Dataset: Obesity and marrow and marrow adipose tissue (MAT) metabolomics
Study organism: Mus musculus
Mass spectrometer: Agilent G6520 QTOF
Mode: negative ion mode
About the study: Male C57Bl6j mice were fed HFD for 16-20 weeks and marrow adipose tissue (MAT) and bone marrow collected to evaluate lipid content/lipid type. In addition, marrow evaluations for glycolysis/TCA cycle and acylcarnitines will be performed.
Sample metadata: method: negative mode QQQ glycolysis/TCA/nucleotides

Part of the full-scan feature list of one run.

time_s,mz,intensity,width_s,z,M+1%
831,545.294,9.4e2,29,-,-
831,499.284,7.7e2,18,-,-
832,341.039,1.2e3,14,-,-
832,661.376,1.1e3,170,-,-
832,330.979,1.0e3,27,-,-
832,514.289,8.8e2,31,-,-
832,491.270,7.8e2,7,-,-
833,253.017,1.2e3,19,-,-
833,421.225,1.0e3,63,-,-
833,338.901,9.1e2,56,-,-
833,500.270,7.6e2,10,-,-
834,276.057,1.3e3,18,-,-
834,317.100,1.2e3,13,-,-
834,605.348,8.9e2,49,-,-
834,544.305,7.6e2,7,-,-
834,263.058,7.5e2,23,-,-
835,491.277,9.3e2,18,-,-
835,419.213,9.2e2,16,-,-
835,637.342,9.0e2,57,-,-
835,447.265,7.6e2,28,-,-
836,346.099,1.0e3,30,-,-
837,257.933,1.1e3,10,-,-
837,516.281,9.9e2,14,-,-
837,177.040,9.6e2,28,-,-
837,330.087,8.5e2,55,-,-
837,475.274,7.9e2,11,-,-
838,348.879,1.2e3,70,-,-
839,294.893,1.1e3,55,-,-
840,313.911,1.1e3,139,-,-
841,460.238,1.0e3,30,-,-
841,579.323,7.4e2,14,-,-
841,367.888,7.4e2,61,-,-
842,446.237,1.1e3,15,-,-
842,348.877,1.0e3,13,-,-
843,195.039,9.3e2,13,-,-
843,458.231,7.5e2,9,-,-
843,622.334,7.4e2,27,-,-
844,299.824,8.2e2,62,-,-
845,289.096,8.7e2,23,-,-
846,391.123,9.0e2,34,-,-
846,545.300,8.8e2,14,-,-
846,374.144,8.5e2,7,-,-
847,293.894,9.7e2,17,-,-
847,335.910,9.2e2,24,-,-
848,665.342,8.0e2,48,-,-
848,333.115,7.9e2,14,-,-
848,519.272,7.6e2,15,-,-
849,462.271,1.5e3,122,-,-
849,259.926,8.3e2,18,-,-
850,270.907,1.3e3,13,-,-
850,288.069,1.3e3,8,-,-
851,504.288,1.3e3,31,-,-
852,195.037,1.1e3,68,-,-
852,208.074,9.3e2,14,-,-
852,485.266,7.9e2,25,-,-
853,235.925,1.3e3,65,-,-
853,289.099,8.7e2,9,-,-
853,233.061,8.3e2,12,-,-
854,462.266,1.5e3,8,-,-
855,335.906,1.1e3,16,-,-
855,460.241,1.1e3,20,-,-
855,330.089,8.5e2,11,-,-
855,276.937,8.4e2,16,-,-
855,475.281,8.3e2,16,-,-
855,401.200,7.4e2,25,-,-
856,272.890,1.2e3,75,-,-
856,545.291,9.2e2,6,-,-
857,474.252,1.1e3,26,-,-
857,449.293,9.4e2,43,-,-
857,637.355,8.2e2,8,-,-
858,516.280,9.7e2,6,-,-
858,177.040,8.4e2,13,-,-
858,432.269,8.3e2,26,-,-
859,263.059,8.8e2,12,-,-
860,415.182,9.8e2,122,-,-
860,372.140,8.8e2,28,-,-
860,417.189,7.5e2,7,-,-
861,514.288,9.1e2,8,-,-
861,500.270,8.5e2,7,-,-
861,519.282,8.4e2,22,-,-
861,332.921,7.9e2,40,-,-
861,119.018,7.9e2,10,-,-
861,434.297,7.7e2,37,-,-
861,664.349,7.5e2,73,-,-
864,235.927,8.9e2,8,-,-
864,544.301,7.6e2,7,-,-
865,543.296,1.1e3,108,-,-
865,419.212,9.5e2,7,-,-
865,259.923,8.4e2,9,-,-
866,236.923,8.8e2,97,-,-
868,460.235,1.0e3,37,-,-
869,530.312,1.4e3,73,-,-
869,431.179,1.1e3,10,-,-
869,460.244,1.0e3,8,-,-
870,337.905,1.1e3,20,-,-
871,729.366,8.7e2,51,-,-
871,665.339,7.7e2,30,-,-
871,358.162,7.6e2,20,-,-
872,367.069,1.1e3,90,-,-
872,543.292,1.0e3,7,-,-
872,519.288,7.4e2,9,-,-
873,504.286,1.4e3,32,-,-
873,346.099,1.2e3,30,-,-
873,333.110,8.0e2,14,-,-
874,431.189,9.8e2,7,-,-
874,281.252,8.9e2,141,-,-
874,401.207,8.8e2,29,-,-
874,177.042,8.1e2,18,-,-
875,341.037,1.6e3,137,-,-
875,291.104,9.1e2,34,-,-
875,221.846,9.0e2,60,-,-
875,664.342,8.9e2,25,-,-
875,532.307,7.9e2,26,-,-
876,132.872,1.5e3,71,-,-
876,119.021,1.2e3,35,-,-
876,290.075,9.1e2,8,-,-
876,622.327,7.8e2,23,-,-
877,474.251,1.2e3,12,-,-
877,335.909,1.2e3,28,-,-
877,417.183,9.0e2,5,-,-
878,311.911,1.5e3,56,-,-
878,490.282,1.3e3,68,-,-
878,471.266,1.2e3,13,-,-
878,367.076,1.1e3,8,-,-
878,514.294,1.0e3,12,-,-
878,491.271,9.8e2,12,1,47
879,389.126,1.6e3,93,-,-
879,516.287,1.2e3,26,-,-
879,579.338,9.1e2,7,-,-
879,546.313,8.0e2,42,-,-
879,391.127,7.7e2,23,-,-
881,531.297,1.4e3,60,-,-
881,401.203,7.8e2,22,-,-
881,586.346,7.7e2,25,-,-
882,270.910,1.4e3,13,-,-
882,360.146,1.0e3,79,-,-
883,673.350,1.1e3,70,-,-
883,275.110,9.2e2,37,-,-
883,403.189,7.7e2,48,-,-
883,664.351,7.6e2,11,-,-
883,250.074,7.4e2,9,-,-
884,132.870,1.3e3,8,-,-
884,449.295,9.9e2,24,1,41
884,475.272,9.9e2,16,-,-
885,545.291,1.1e3,18,-,-
885,214.918,9.1e2,93,-,-
885,491.279,8.5e2,39,-,-
885,311.179,8.0e2,10,-,-
886,253.019,1.2e3,5,-,-
886,545.300,1.0e3,31,-,-
887,208.074,7.9e2,100,-,-
889,531.292,1.4e3,8,-,-
889,284.272,1.3e3,193,-,-
889,357.000,9.6e2,50,-,-
889,318.071,8.2e2,28,-,-
889,263.058,8.0e2,39,-,-
889,416.149,7.6e2,10,-,-
890,341.039,1.3e3,12,-,-
890,431.184,1.2e3,24,-,-
890,155.868,8.6e2,41,-,-
890,311.173,7.5e2,25,-,-
891,403.001,1.6e3,304,-,-
891,519.288,7.7e2,8,-,-
891,201.807,7.6e2,32,-,-
891,259.819,7.5e2,15,-,-
892,293.895,1.1e3,78,-,-
892,500.273,9.1e2,10,-,-
892,377.091,8.3e2,17,-,-
893,340.039,7.6e2,38,-,-
894,338.900,1.0e3,43,-,-
894,343.112,8.6e2,6,-,-
895,276.054,1.6e3,123,-,-
895,673.355,1.1e3,16,-,-
895,474.255,1.1e3,9,-,-
895,421.227,1.1e3,69,-,-
895,332.920,9.3e2,23,-,-
895,528.288,8.6e2,46,-,-
896,661.376,1.0e3,65,-,-
897,502.267,1.6e3,23,-,-
897,474.247,1.1e3,10,-,-
897,727.367,1.1e3,80,-,-
897,289.096,9.2e2,9,-,-
897,177.041,8.8e2,24,-,-
897,290.072,7.5e2,8,-,-
899,460.237,1.3e3,34,-,-
899,259.822,8.6e2,12,-,-
899,391.125,7.5e2,12,-,-
900,389.128,1.6e3,22,-,-
900,356.997,9.1e2,20,-,-
900,377.093,8.4e2,56,-,-
901,485.270,1.0e3,72,-,-
901,541.293,9.3e2,18,-,-
901,605.349,9.1e2,70,-,-
901,328.023,8.1e2,7,-,-
901,557.308,7.4e2,13,-,-
902,253.015,1.2e3,17,-,-
902,272.889,8.7e2,15,-,-
903,490.283,1.6e3,36,-,-
903,531.293,1.5e3,8,-,-
903,119.020,1.1e3,39,-,-
903,233.062,9.7e2,31,-,-
903,374.146,8.5e2,39,-,-
903,401.201,8.0e2,25,-,-
903,518.277,7.8e2,9,-,-
903,367.890,7.4e2,36,-,-
904,297.029,8.3e2,7,-,-
905,248.047,1.5e3,57,-,-
905,418.231,9.7e2,15,-,-
905,357.002,9.1e2,10,-,-
906,499.281,1.0e3,31,-,-
906,532.311,9.2e2,32,-,-
906,358.158,8.1e2,15,-,-
907,389.123,1.6e3,14,-,-
907,261.060,1.5e3,103,-,-
907,500.266,1.1e3,13,-,-
907,404.998,9.7e2,162,-,-
907,272.892,9.1e2,26,-,-
908,504.293,1.4e3,16,-,-
908,169.836,8.0e2,72,-,-
909,663.351,1.5e3,136,-,-
909,637.347,1.1e3,26,-,-
909,340.042,8.0e2,16,-,-
909,623.325,7.7e2,51,-,-
911,504.287,1.4e3,15,-,-
911,617.354,1.0e3,20,-,-
911,753.391,8.7e2,17,-,-
911,432.269,8.6e2,22,-,-
912,531.298,1.5e3,33,-,-
913,221.847,9.1e2,15,-,-
913,196.996,8.1e2,34,-,-
913,275.056,7.9e2,74,-,-
913,691.364,7.4e2,13,-,-
914,253.017,1.4e3,8,-,-
914,527.283,1.4e3,297,-,-
914,474.254,1.1e3,10,-,-
914,290.076,9.3e2,5,-,-
914,519.278,9.2e2,22,-,-
914,544.299,8.4e2,17,-,-
914,275.108,7.6e2,15,-,-
914,318.076,7.5e2,11,-,-
915,636.360,8.7e2,62,-,-
915,546.319,8.0e2,7,-,-
916,257.930,1.6e3,62,-,-
916,380.979,1.5e3,30,-,-
916,270.901,1.4e3,22,-,-
916,421.228,1.2e3,21,-,-
916,459.310,9.2e2,17,-,-
916,681.354,9.1e2,56,-,-
916,420.230,8.3e2,28,-,-
916,423.095,7.4e2,76,-,-
916,177.036,7.4e2,6,-,-
917,365.893,1.5e3,264,-,-
917,260.924,9.4e2,44,-,-
917,664.343,8.3e2,27,-,-
917,435.286,7.7e2,27,-,-
917,380.909,7.3e2,55,-,-
918,390.132,1.4e3,97,-,-
918,419.217,1.1e3,67,-,-
918,360.146,9.8e2,44,-,-
918,177.903,8.3e2,14,-,-
918,230.987,8.0e2,11,-,-
919,288.071,1.5e3,166,-,-
919,458.226,1.1e3,90,-,-
919,276.934,1.0e3,26,-,-
919,528.295,8.3e2,20,-,-
919,546.309,7.9e2,10,-,-
920,663.348,1.4e3,27,-,-
920,418.236,8.3e2,6,-,-
920,528.283,7.9e2,12,-,-
921,445.236,1.2e3,39,-,-
921,672.339,7.4e2,63,-,-
922,473.271,1.5e3,13,-,-
922,270.910,1.4e3,7,-,-
922,172.842,7.5e2,36,-,-
923,471.262,1.4e3,111,-,-
923,156.947,8.5e2,34,-,-
923,729.363,8.1e2,21,-,-
923,753.384,7.7e2,39,-,-
923,581.351,7.5e2,12,-,-
923,333.114,7.4e2,7,-,-
924,169.836,8.6e2,20,-,-
924,401.203,8.4e2,23,-,-
925,372.139,9.6e2,41,-,-
925,328.963,8.6e2,54,-,-
925,325.180,8.5e2,21,-,-
925,544.307,7.8e2,5,-,-
925,380.980,7.6e2,6,-,-
926,275.112,8.4e2,8,-,-
926,225.047,8.0e2,35,-,-
928,502.259,1.5e3,5,-,-
928,415.183,1.2e3,140,-,-
928,591.323,8.2e2,7,-,-
928,477.267,7.8e2,24,-,-
928,622.327,7.8e2,38,-,-
928,328.022,7.7e2,39,-,-
929,543.292,1.3e3,32,-,-
929,346.098,1.2e3,50,-,-
929,233.060,1.1e3,8,-,-
929,434.293,8.7e2,11,-,-
929,417.190,8.7e2,12,-,-
930,445.234,1.3e3,6,-,-
930,447.266,1.1e3,61,-,-
930,432.270,9.4e2,11,-,-
930,581.363,8.0e2,18,-,-
930,356.997,7.6e2,9,-,-
931,253.013,1.4e3,17,-,-
931,491.273,1.1e3,48,-,-
931,499.278,1.0e3,14,-,-
931,519.274,1.0e3,14,-,-
931,579.332,9.1e2,22,-,-
931,360.149,9.0e2,23,-,-
932,490.283,1.4e3,26,-,-
933,504.296,1.6e3,13,-,-
933,434.301,1.1e3,63,-,-
933,665.335,8.2e2,27,-,-
934,458.229,1.0e3,22,-,-
934,294.896,7.7e2,9,-,-
935,317.101,1.2e3,11,-,-
935,727.365,1.2e3,55,-,-
935,528.290,1.0e3,10,-,-
935,442.872,8.9e2,96,-,-
936,516.289,1.3e3,17,-,-
936,330.087,7.4e2,6,-,-
937,491.268,1.2e3,11,-,-
937,514.294,1.1e3,57,-,-
937,372.140,9.5e2,43,-,-
937,572.331,7.5e2,22,-,-
937,440.876,7.5e2,49,-,-
939,504.290,1.5e3,18,-,-
939,289.103,9.9e2,32,-,-
939,318.071,8.3e2,25,-,-
940,338.900,1.2e3,88,-,-
940,518.287,9.3e2,37,-,-
940,358.161,9.3e2,44,-,-
940,623.331,8.5e2,8,-,-
940,201.805,8.5e2,98,-,-
940,328.966,7.4e2,19,-,-
942,531.303,1.4e3,9,-,-
942,259.924,1.3e3,9,-,-
942,545.297,1.1e3,170,-,-
942,390.255,9.9e2,72,-,-
943,729.364,1.0e3,71,-,-
943,291.103,9.2e2,11,-,-
944,348.880,1.4e3,99,-,-
944,673.349,1.4e3,39,1,38
944,209.066,1.1e3,147,-,-
944,543.301,9.6e2,10,-,-
944,664.349,8.6e2,7,-,-
944,556.323,8.0e2,10,-,-
945,500.265,8.8e2,58,-,-
945,214.917,8.2e2,37,-,-
945,333.112,7.6e2,8,-,-
945,619.348,7.4e2,21,-,-
947,136.936,1.2e3,199,-,-
947,518.280,8.2e2,30,-,-
948,408.285,1.0e3,73,-,-
948,544.301,9.7e2,54,-,-
948,431.197,8.3e2,17,-,-
949,516.283,1.1e3,16,-,-
949,346.102,1.1e3,37,-,-
949,447.259,9.7e2,8,-,-
950,697.355,1.3e3,154,-,-
950,418.229,1.1e3,35,-,-
950,485.269,1.1e3,37,-,-
950,177.039,1.1e3,25,-,-
950,673.358,1.0e3,4,-,-
950,380.909,8.5e2,58,-,-
950,681.364,7.4e2,12,-,-
950,464.276,7.3e2,9,-,-
951,637.349,1.3e3,77,-,-
951,617.350,8.6e2,59,-,-
951,416.156,8.5e2,14,-,-
952,446.240,1.4e3,111,-,-
953,445.240,1.4e3,37,-,-
953,325.177,1.2e3,19,-,-
953,403.191,1.2e3,36,-,-
953,235.927,7.7e2,7,-,-
954,532.309,1.0e3,43,-,-
955,276.053,1.6e3,72,-,-
955,473.269,1.5e3,59,-,-
955,348.882,1.3e3,7,-,-
956,293.894,1.3e3,57,-,-
956,543.292,1.2e3,16,-,-
957,431.185,1.1e3,76,-,-
957,289.100,9.5e2,11,-,-
957,417.188,8.5e2,9,-,-
958,506.284,7.7e2,22,-,-
959,665.340,1.1e3,71,-,-
960,132.871,1.3e3,88,-,-
960,256.238,1.0e3,6,-,-
960,375.181,8.2e2,37,-,-
961,119.020,1.3e3,57,-,-
961,177.041,9.1e2,15,-,-
962,449.299,1.2e3,15,-,-
962,276.935,1.0e3,29,-,-
962,605.348,9.5e2,12,-,-
963,499.283,1.2e3,21,-,-
963,516.285,1.2e3,25,-,-
963,196.997,7.8e2,23,-,-
964,447.271,1.2e3,10,-,-
